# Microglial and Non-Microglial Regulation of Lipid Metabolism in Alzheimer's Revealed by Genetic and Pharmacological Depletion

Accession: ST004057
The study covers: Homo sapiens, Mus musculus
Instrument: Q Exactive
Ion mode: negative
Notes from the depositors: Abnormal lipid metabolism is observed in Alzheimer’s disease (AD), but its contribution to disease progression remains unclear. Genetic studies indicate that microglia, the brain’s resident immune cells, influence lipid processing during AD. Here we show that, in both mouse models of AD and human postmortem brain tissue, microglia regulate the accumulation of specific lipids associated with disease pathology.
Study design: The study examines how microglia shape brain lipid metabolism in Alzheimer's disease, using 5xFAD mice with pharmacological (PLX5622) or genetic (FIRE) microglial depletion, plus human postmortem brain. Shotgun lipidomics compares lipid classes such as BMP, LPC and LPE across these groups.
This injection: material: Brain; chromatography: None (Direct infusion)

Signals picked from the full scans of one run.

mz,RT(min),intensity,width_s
558.329,0.22,1.3e5,36
855.520,0.22,1.2e5,21
877.623,0.22,1.2e5,23
715.565,0.22,1.2e5,8
902.634,0.22,1.0e5,15
661.058,0.22,7.7e4,2
712.436,0.23,2.3e5,33
737.532,0.23,1.7e5,24
876.665,0.23,1.7e5,37
746.408,0.23,1.6e5,12
579.445,0.23,1.1e5,16
713.028,0.23,1.1e5,19
821.562,0.23,7.3e5,37
749.528,0.23,4.5e5,25
866.652,0.23,2.7e5,34
844.539,0.23,2.1e5,22
833.642,0.23,1.5e5,18
795.531,0.23,1.4e5,6
898.485,0.23,1.3e5,4
783.528,0.23,1.3e5,18
772.581,0.23,1.3e5,2
758.566,0.23,1.2e5,22
730.562,0.23,1.2e5,14
506.322,0.23,1.1e5,27
888.502,0.23,1.1e5,24
633.026,0.23,1.1e5,8
572.478,0.23,9.1e4,14
678.431,0.24,9.1e6,38
687.476,0.24,2.5e6,37
861.637,0.24,1.6e6,39
906.629,0.24,1.0e6,24
700.525,0.24,7.9e5,37
798.555,0.24,6.5e5,4
811.520,0.24,6.4e5,37
716.519,0.24,6.1e5,37
768.563,0.24,5.6e5,37
766.392,0.24,5.4e5,38
853.504,0.24,5.3e5,38
736.390,0.24,4.7e5,38
850.631,0.24,4.1e5,37
858.517,0.24,4.0e5,21
682.587,0.24,3.4e5,35
779.575,0.24,3.4e5,37
809.503,0.24,3.4e5,37
819.528,0.24,3.2e5,35
858.618,0.24,2.9e5,14
821.625,0.24,1.6e5,28
872.589,0.24,1.5e5,15
890.680,0.24,1.4e5,7
879.497,0.24,1.3e5,29
864.564,0.24,1.2e5,28
779.477,0.24,1.2e5,37
944.507,0.24,1.1e5,25
898.505,0.24,9.0e4,4
903.520,0.24,8.7e4,17
886.504,0.24,8.6e4,4
974.782,0.24,8.5e4,12
601.513,0.25,9.7e5,37
832.603,0.25,5.2e5,37
758.485,0.25,4.4e5,37
660.538,0.25,2.8e5,35
838.624,0.25,2.4e5,18
804.468,0.25,2.1e5,38
881.535,0.25,1.9e5,34
832.498,0.25,1.7e5,23
737.486,0.25,1.7e5,18
893.580,0.25,1.6e5,29
878.517,0.25,1.5e5,10
781.556,0.25,1.3e5,26
884.470,0.25,1.2e5,26
856.496,0.25,1.2e5,16
647.042,0.25,1.2e5,17
820.602,0.25,1.1e5,29
684.584,0.25,1.1e5,17
834.575,0.25,9.4e4,10
744.993,0.25,9.2e4,4
760.581,0.25,9.0e4,13
632.445,0.25,7.8e4,5
755.497,0.25,7.6e4,5
835.622,0.26,2.6e6,38
863.653,0.26,2.5e6,38
848.632,0.26,1.4e6,38
598.494,0.26,1.1e6,37
786.521,0.26,1.1e6,38
711.434,0.26,1.0e6,37
883.529,0.26,7.9e5,37
862.605,0.26,6.1e5,22
773.528,0.26,5.1e5,38
879.601,0.26,4.8e5,38
886.603,0.26,3.4e5,21
818.542,0.26,3.0e5,23
763.565,0.26,2.6e5,37
822.557,0.26,2.1e5,3
792.564,0.26,1.9e5,8
877.668,0.26,1.6e5,15
864.501,0.26,1.5e5,12
734.530,0.26,1.3e5,35
807.674,0.26,1.3e5,37
746.556,0.26,1.3e5,27
633.501,0.26,1.3e5,19
531.302,0.26,1.2e5,23
500.252,0.26,1.1e5,12
847.502,0.26,8.6e4,6
984.631,0.26,8.5e4,8
621.008,0.26,8.3e4,5
891.638,0.27,8.2e5,35
767.516,0.27,3.5e5,34
776.546,0.27,3.4e5,19
816.607,0.27,2.5e5,37
823.559,0.27,2.5e5,20
878.493,0.27,1.8e5,21
769.392,0.27,1.5e5,33
850.567,0.27,1.4e5,20
809.588,0.27,1.4e5,13
807.569,0.27,1.3e5,34
818.578,0.27,1.2e5,8
790.592,0.27,1.1e5,12
630.537,0.27,1.1e5,14
876.524,0.27,1.1e5,3
778.556,0.28,7.3e5,37
837.532,0.28,4.8e5,38
778.474,0.28,2.6e5,38
876.618,0.28,2.1e5,17
922.604,0.28,1.7e5,35
888.663,0.28,1.5e5,18
902.517,0.28,1.4e5,26
800.561,0.28,1.4e5,23
834.567,0.28,1.3e5,37
702.541,0.28,1.1e5,22
873.592,0.28,1.0e5,16
860.470,0.28,9.9e4,9
655.504,0.28,9.8e4,4
720.856,0.28,9.8e4,5
661.058,0.28,9.7e4,3
851.608,0.28,9.7e4,21
650.400,0.28,9.4e4,13
740.496,0.29,2.7e5,17
661.531,0.29,1.9e5,16
689.482,0.29,1.0e5,25
782.524,0.30,2.2e5,36
825.520,0.30,1.6e5,29
568.264,0.30,9.7e4,16
629.488,0.30,3.8e5,35
810.597,0.30,1.1e5,4
830.624,0.30,8.5e4,16
681.500,0.30,7.8e4,6
894.573,0.35,1.9e5,38
793.553,0.35,1.3e5,6
876.482,0.35,9.7e4,22
754.512,0.35,9.6e4,19
837.472,0.35,9.4e4,9
856.513,0.35,9.2e4,14
852.501,0.36,1.2e6,38
744.431,0.36,7.1e5,38
892.482,0.36,6.8e5,38
854.497,0.36,6.4e5,38
830.518,0.36,5.7e5,38
798.555,0.36,5.3e5,19
828.483,0.36,3.8e5,38
880.532,0.36,3.3e5,38
768.388,0.36,3.3e5,39
849.496,0.36,3.1e5,38
920.609,0.36,2.7e5,39
848.650,0.36,2.3e5,6
820.461,0.36,2.0e5,38
737.393,0.36,2.0e5,31
943.503,0.36,1.7e5,38
830.482,0.36,1.5e5,24
898.484,0.36,1.2e5,20
849.593,0.36,1.2e5,14
824.527,0.36,1.1e5,7
822.477,0.36,1.0e5,13
866.515,0.36,9.9e4,13
944.423,0.36,8.1e4,10
906.440,0.36,7.8e4,6
900.482,0.36,7.7e4,8
826.487,0.37,7.2e5,38
923.608,0.37,1.0e5,18
819.571,0.37,8.8e4,4
844.479,0.37,8.4e4,5
872.514,0.37,7.7e4,4
780.469,0.37,2.3e5,30
782.405,0.37,1.2e5,9
932.492,0.37,8.5e4,6
767.396,0.38,2.1e5,31
793.552,0.38,1.4e5,10
904.513,0.38,1.0e5,17
904.442,0.38,9.3e4,10
802.493,0.38,8.3e4,5
823.539,0.38,7.8e4,6
852.638,0.39,7.6e4,5
718.528,0.40,1.1e5,12
892.577,0.41,2.6e5,38
820.639,0.41,1.2e5,6
795.531,0.41,1.0e5,3
838.536,0.41,9.7e4,4
821.465,0.41,9.6e4,15
875.488,0.41,8.6e4,11
880.424,0.41,8.0e4,3
684.471,0.41,7.9e4,13
906.593,0.42,1.1e5,6
920.588,0.42,9.4e4,4
804.934,0.43,8.8e4,12
772.581,0.43,8.7e4,7
856.496,0.44,9.1e4,17
852.523,0.44,8.1e4,4
946.577,0.44,1.3e5,37
820.539,0.44,8.3e4,10
878.428,0.44,7.7e4,17
732.974,0.45,9.4e4,9
850.520,0.47,1.5e5,9
683.000,0.47,1.4e5,10
848.562,0.47,1.1e5,16
874.649,0.47,8.9e4,13
984.631,0.47,8.7e4,8
902.634,0.47,7.6e4,2
880.606,0.48,1.3e5,3
886.919,0.48,1.2e5,17
919.596,0.48,9.2e4,24
720.856,0.48,9.1e4,16
684.583,0.48,9.1e4,12
776.546,0.49,2.3e5,8
910.460,0.49,1.6e5,33
861.592,0.49,1.1e5,12
711.031,0.49,9.9e4,15
684.997,0.49,9.0e4,15
849.593,0.49,8.8e4,5
870.925,0.49,8.5e4,7
604.947,0.49,8.0e4,16
595.437,0.49,7.9e4,5
695.019,0.49,7.7e4,6
894.479,0.50,2.3e5,38
724.518,0.50,2.2e5,10
782.405,0.50,8.5e4,5
559.949,0.50,8.5e4,3
730.976,0.50,8.2e4,8
824.527,0.50,7.7e4,9
836.469,0.51,1.7e5,6
910.549,0.51,8.5e4,11
783.567,0.51,8.3e4,3
718.958,0.51,8.3e4,3
716.961,0.51,8.1e4,6
944.506,0.51,7.8e4,6
825.498,0.51,3.2e5,38
770.931,0.51,9.0e4,5
793.553,0.52,1.4e5,7
790.592,0.52,1.3e5,10
730.562,0.52,1.0e5,10
651.036,0.52,9.9e4,7
699.013,0.52,9.5e4,12
772.581,0.52,9.3e4,9
816.545,0.52,9.0e4,13
845.606,0.52,9.0e4,8
889.668,0.52,8.4e4,15
808.678,0.52,8.4e4,8
744.992,0.52,8.0e4,5
770.565,0.53,1.2e5,12
718.533,0.53,1.1e5,10
659.516,0.53,1.0e5,14
635.023,0.53,8.6e4,10
588.500,0.54,1.2e5,10
859.621,0.55,1.5e5,37
843.626,0.55,1.2e5,35
809.562,0.55,1.1e5,19
802.492,0.55,9.4e4,6
877.623,0.55,9.3e4,8
872.516,0.55,9.1e4,7
752.556,0.55,8.7e4,7
878.635,0.55,8.3e4,4
787.526,0.56,4.4e5,7
758.566,0.56,1.0e5,12
860.470,0.56,8.9e4,13
697.016,0.57,1.0e5,13
568.265,0.57,8.7e4,6
579.445,0.57,8.1e4,9
738.386,0.58,1.5e5,38
720.936,0.58,1.3e5,16
893.617,0.58,1.0e5,22
804.934,0.58,8.0e4,4
795.531,0.58,1.2e5,4
663.055,0.58,1.1e5,13
876.583,0.58,1.1e5,13
776.495,0.58,1.1e5,16
847.501,0.58,1.1e5,12
830.624,0.58,9.5e4,6
688.946,0.58,8.3e4,5
798.554,0.59,3.7e5,4
880.608,0.60,8.0e4,7
818.579,0.61,9.8e4,18
903.520,0.61,8.8e4,4
820.602,0.61,8.6e4,5
906.440,0.61,8.0e4,3
793.555,0.62,1.0e5,4
746.556,0.62,8.0e4,3
886.441,0.62,7.5e4,5
542.949,0.63,7.9e4,3
695.260,1.05,1.2e6,2
757.260,1.05,5.4e5,2
501.311,1.05,4.0e5,2
776.550,1.05,3.7e5,2
817.576,1.05,2.4e5,4
599.525,1.05,2.2e5,8
786.522,1.06,6.9e5,53
611.093,1.06,6.8e5,3
748.522,1.06,4.7e5,3
798.553,1.06,4.1e5,7
932.501,1.06,2.0e5,2
892.612,1.06,1.6e5,5
892.517,1.06,1.6e5,4
832.513,1.06,1.5e5,4
887.607,1.06,1.4e5,60
888.511,1.06,1.4e5,3
757.591,1.06,1.1e5,18
772.578,1.06,9.9e4,4
843.626,1.06,9.5e4,27
806.410,1.06,8.4e4,4
877.623,1.06,8.0e4,10
808.584,1.07,1.7e5,5
831.546,1.07,1.5e5,41
859.621,1.07,1.0e5,28
545.318,1.07,9.6e4,47
880.609,1.07,9.3e4,9
604.947,1.07,8.5e4,6
872.516,1.07,7.9e4,8
826.935,1.07,7.7e4,6
825.928,1.07,7.6e4,18
776.554,1.08,2.8e5,14
763.521,1.08,1.7e5,22
866.499,1.08,1.6e5,6
689.482,1.08,1.1e5,18
874.486,1.08,8.5e4,8
872.633,1.08,7.6e4,4
780.552,1.09,1.5e5,27
760.483,1.09,8.5e4,9
649.039,1.09,8.2e4,12
718.534,1.10,1.1e5,3
793.555,1.11,1.0e5,10
748.523,1.12,3.9e5,8
718.526,1.12,8.0e4,5
892.641,1.13,1.5e5,16
736.437,1.13,8.5e4,4
776.546,1.15,1.8e5,6
702.541,1.16,7.7e4,25
838.625,1.17,1.5e5,36
769.392,1.17,8.5e4,43
795.530,1.18,7.8e4,8
879.497,1.18,7.6e4,4
718.535,1.19,8.4e4,7
819.571,1.19,8.0e4,3
845.543,1.19,7.9e4,20
848.650,1.19,1.7e5,9
776.477,1.19,8.3e4,13
798.555,1.20,3.7e5,7
780.564,1.20,1.9e5,16
724.429,1.23,9.2e4,10
809.562,1.24,9.1e4,24
746.557,1.24,7.9e4,23
849.593,1.24,7.5e4,10
768.513,1.25,1.4e5,10
798.554,1.26,3.5e5,3
760.944,1.26,8.2e4,15
730.562,1.27,7.7e4,11
776.555,1.28,2.6e5,28
874.649,1.28,1.1e5,13
902.517,1.28,9.6e4,11
780.408,1.28,8.1e4,50
838.631,1.29,1.4e5,5
558.330,1.29,1.1e5,59
822.557,1.31,1.9e5,19
798.555,1.32,4.1e5,6
848.650,1.33,1.5e5,7
793.555,1.33,9.9e4,18
626.525,1.35,8.5e4,15
754.512,1.35,8.4e4,26
760.483,1.37,8.9e4,16
874.649,1.39,7.8e4,23
798.554,1.40,3.7e5,9
752.547,1.40,1.4e5,10
825.928,1.40,1.0e5,49
718.527,1.40,1.0e5,20
925.921,1.40,8.9e4,7
772.580,1.40,8.2e4,15
628.380,1.41,8.0e4,15
715.563,1.42,8.0e4,15
858.654,1.43,8.6e4,30
845.606,1.43,7.7e4,7
848.650,1.44,1.9e5,6
783.528,1.45,8.9e4,49
792.564,1.46,1.0e5,34
910.548,1.48,9.5e4,43
770.565,1.48,8.5e4,18
893.617,1.48,7.8e4,10
780.510,1.49,1.8e5,37
752.555,1.49,1.3e5,34
872.633,1.51,8.7e4,41
509.373,1.52,7.6e4,8
793.555,1.53,9.7e4,6
902.516,1.55,8.3e4,17
785.486,1.56,1.1e5,59
625.941,1.56,9.2e4,8
